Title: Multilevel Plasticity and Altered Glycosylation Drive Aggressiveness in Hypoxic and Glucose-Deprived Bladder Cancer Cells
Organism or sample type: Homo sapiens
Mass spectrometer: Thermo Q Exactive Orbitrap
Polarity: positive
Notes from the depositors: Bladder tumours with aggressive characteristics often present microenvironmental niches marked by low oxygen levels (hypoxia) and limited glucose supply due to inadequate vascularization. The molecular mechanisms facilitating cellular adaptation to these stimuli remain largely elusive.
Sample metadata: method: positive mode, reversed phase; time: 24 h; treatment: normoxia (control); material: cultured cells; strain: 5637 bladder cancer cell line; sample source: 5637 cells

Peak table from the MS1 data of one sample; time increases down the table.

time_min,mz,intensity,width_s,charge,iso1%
11.98,166.049,5.5e4,11,-,-
11.98,110.060,5.1e4,31,-,-
11.98,91.055,4.0e4,15,-,-
12.00,399.325,3.4e5,7,-,-
12.00,417.336,2.1e5,5,-,-
12.00,308.279,7.1e4,210,-,-
12.00,583.529,6.5e4,269,-,-
12.00,130.164,5.3e4,48,-,-
12.00,631.488,4.0e4,17,-,-
12.02,85.077,8.5e4,325,-,-
12.02,178.159,4.7e4,36,-,-
12.02,283.175,3.9e4,8,-,-
12.02,105.954,3.9e4,15,-,-
12.04,468.389,5.4e4,11,-,-
12.04,703.571,4.9e4,19,-,-
12.06,602.541,7.3e4,44,-,-
12.06,447.347,5.9e4,16,-,-
12.06,566.586,5.0e4,17,-,-
12.06,151.112,4.8e4,15,-,-
12.09,628.194,2.0e5,5,-,-
12.09,591.458,5.8e4,39,-,-
12.11,130.150,1.0e5,12,-,-
12.11,174.114,9.2e4,12,-,-
12.11,117.095,7.5e4,9,-,-
12.11,910.234,7.0e4,78,-,-
12.11,778.535,6.3e4,54,-,-
12.11,553.499,6.0e4,51,-,-
12.11,261.131,4.9e4,19,-,-
12.11,365.287,4.5e4,13,-,-
12.13,590.500,5.5e4,11,-,-
12.13,546.503,4.2e4,15,-,-
12.13,317.115,4.2e4,9,-,-
12.15,150.047,1.2e5,13,-,-
12.15,130.167,1.0e5,13,-,-
12.15,174.140,9.9e4,13,-,-
12.15,117.110,6.5e4,12,-,-
12.15,114.098,5.7e4,8,-,-
12.15,128.082,5.7e4,46,-,-
12.15,102.134,5.5e4,7,-,-
12.15,617.530,5.2e4,8,-,-
12.15,471.475,5.1e4,27,-,-
12.18,133.101,4.7e4,27,-,-
12.18,174.120,4.3e4,7,-,-
12.20,580.512,1.3e5,313,-,-
12.20,605.531,6.4e4,201,-,-
12.20,154.123,5.3e4,64,-,-
12.20,495.457,4.5e4,16,-,-
12.22,174.067,5.3e4,34,-,-
12.22,220.182,4.6e4,8,-,-
12.24,242.284,6.5e4,54,-,-
12.24,125.060,4.2e4,11,-,-
12.27,832.238,1.1e5,297,-,-
12.27,516.426,7.0e4,12,-,-
12.27,692.521,6.8e4,94,-,-
12.27,170.154,4.7e4,9,-,-
12.27,270.315,4.6e4,9,-,-
12.29,486.503,5.3e4,13,-,-
12.29,484.394,4.4e4,12,-,-
12.31,136.037,2.8e5,27,-,-
12.31,589.500,5.9e4,24,-,-
12.33,475.413,4.1e4,13,-,-
12.36,559.545,1.3e5,294,-,-
12.36,592.512,1.2e5,283,-,-
12.36,585.546,9.8e4,279,-,-
12.36,593.531,7.7e4,178,-,-
12.36,603.515,7.6e4,107,-,-
12.36,578.586,6.2e4,46,-,-
12.36,482.405,5.4e4,18,-,-
12.36,530.471,5.2e4,34,-,-
12.36,135.013,5.0e4,12,-,-
12.36,588.570,4.5e4,15,-,-
12.36,505.460,4.3e4,17,-,-
12.38,571.546,8.8e4,298,-,-
12.38,561.559,8.0e4,279,-,-
12.38,565.499,6.8e4,163,-,-
12.38,148.025,4.5e4,11,-,-
12.38,599.561,4.2e4,12,-,-
12.40,806.567,3.5e5,107,-,-
12.40,596.543,2.6e5,309,-,-
12.40,594.527,2.6e5,302,1,29
12.40,608.543,2.4e5,282,-,-
12.40,768.587,1.5e5,246,1,49
12.40,568.512,1.1e5,298,-,-
12.40,621.543,8.2e4,255,-,-
12.40,576.570,7.8e4,274,-,-
12.40,616.512,7.4e4,305,-,-
12.40,534.458,7.2e4,56,-,-
12.40,164.107,6.4e4,89,-,-
12.40,507.476,5.5e4,26,-,-
12.40,549.428,5.3e4,9,-,-
12.40,647.519,5.2e4,46,-,-
12.40,103.095,4.6e4,23,-,-
12.40,175.081,4.4e4,27,-,-
12.42,618.527,1.5e5,308,1,40
12.42,632.542,1.4e5,278,-,-
12.42,431.352,6.7e4,72,-,-
12.42,174.189,5.1e4,17,-,-
12.42,229.199,4.3e4,11,-,-
12.42,118.100,3.8e4,12,-,-
12.45,564.570,9.1e4,306,-,-
12.47,350.341,1.5e5,8,-,-
12.47,579.458,9.3e4,225,-,-
12.47,644.541,5.9e4,60,-,-
12.47,151.112,4.9e4,16,-,-
12.47,617.473,4.8e4,17,-,-
12.47,590.541,4.7e4,22,-,-
12.47,566.586,4.6e4,13,-,-
12.49,220.182,4.8e4,11,-,-
12.51,633.544,5.9e4,54,-,-
12.51,615.515,5.3e4,16,-,-
12.53,256.175,7.8e4,259,-,-
12.53,633.504,7.8e4,298,-,-
12.53,512.476,6.7e4,86,-,-
12.53,149.060,6.4e4,267,-,-
12.53,556.462,6.1e4,39,-,-
12.53,121.101,4.9e4,31,-,-
12.53,90.092,4.7e4,12,-,-
12.53,174.066,4.3e4,17,-,-
12.56,136.041,8.1e4,27,-,-
12.56,180.064,7.7e4,318,-,-
12.56,177.102,7.1e4,126,-,-
12.56,174.092,5.7e4,70,-,-
12.56,624.522,5.3e4,27,-,-
12.56,184.073,5.0e4,19,-,-
12.56,463.413,5.0e4,19,-,-
12.58,144.175,1.4e5,368,-,-
12.58,143.106,5.9e4,50,-,-
12.58,283.175,5.5e4,56,-,-
12.60,464.373,2.6e5,7,-,-
12.60,397.292,2.5e5,7,-,-
12.60,798.585,2.1e5,5,-,-
12.60,807.570,2.0e5,90,-,-
12.60,528.354,2.0e5,7,-,-
12.60,436.342,1.7e5,5,-,-
12.60,490.389,1.2e5,7,-,-
12.60,134.060,1.2e5,11,-,-
12.60,520.437,9.6e4,11,-,-
12.60,497.490,5.8e4,52,-,-
12.60,486.504,5.6e4,48,-,-
12.60,344.228,5.2e4,56,-,-
12.60,130.164,5.1e4,13,-,-
12.60,438.379,5.0e4,13,-,-
12.60,170.154,4.7e4,16,-,-
12.60,124.076,4.6e4,9,-,-
12.60,440.425,4.5e4,21,-,-
12.60,186.222,4.2e4,12,-,-
12.62,471.475,5.5e4,17,-,-
12.62,776.578,5.5e4,74,-,-
12.62,546.503,5.0e4,15,-,-
12.65,239.149,2.8e5,303,-,-
12.65,772.582,1.4e5,200,-,-
12.65,136.033,8.4e4,25,-,-
12.65,291.253,6.7e4,151,-,-
12.65,477.428,5.6e4,16,-,-
12.65,110.060,5.5e4,46,-,-
12.67,425.305,1.1e5,11,-,-
12.67,240.180,6.4e4,8,-,-
12.67,703.572,5.8e4,23,-,-
12.67,85.085,4.7e4,21,-,-
12.69,129.055,6.0e4,5,-,-
12.69,178.159,5.2e4,31,-,-
12.71,388.342,2.2e5,8,-,-
12.71,136.035,1.0e5,13,-,-
12.71,259.190,9.0e4,5,-,-
12.71,538.468,6.7e4,12,-,-
12.73,136.005,3.6e5,9,-,-
12.73,647.519,5.8e4,7,-,-
12.73,214.126,5.7e4,82,-,-
12.73,588.571,4.3e4,7,-,-
12.73,130.154,4.1e4,11,-,-
12.76,136.011,2.2e5,19,-,-
12.76,546.532,6.4e4,289,-,-
12.76,759.571,5.9e4,34,-,-
12.76,447.347,5.5e4,21,-,-
12.78,136.032,1.9e5,20,-,-
12.78,773.586,8.6e4,188,-,-
12.78,185.114,6.3e4,142,-,-
12.78,642.526,5.2e4,40,-,-
12.78,482.405,4.9e4,40,-,-
12.78,463.413,4.5e4,9,-,-
12.78,617.532,4.3e4,11,-,-
12.80,832.582,2.7e5,105,1,51
12.80,756.551,1.9e5,187,-,-
12.80,584.262,1.2e5,5,-,-
12.80,585.269,9.5e4,5,-,-
12.80,637.535,6.7e4,114,-,-
12.80,556.514,5.6e4,132,-,-
12.80,644.542,5.4e4,21,-,-
12.80,481.459,4.6e4,12,-,-
12.80,128.082,4.4e4,22,-,-
12.80,574.556,4.4e4,28,-,-
12.82,510.488,9.7e4,8,-,-
12.82,607.530,7.3e4,269,-,-
12.82,484.394,5.3e4,11,-,-
12.85,573.561,5.3e4,11,-,-
12.85,121.966,5.1e4,21,-,-
12.85,229.199,4.4e4,13,-,-
12.87,560.548,5.7e4,116,-,-
12.87,692.556,5.4e4,11,-,-
12.87,600.571,5.1e4,26,-,-
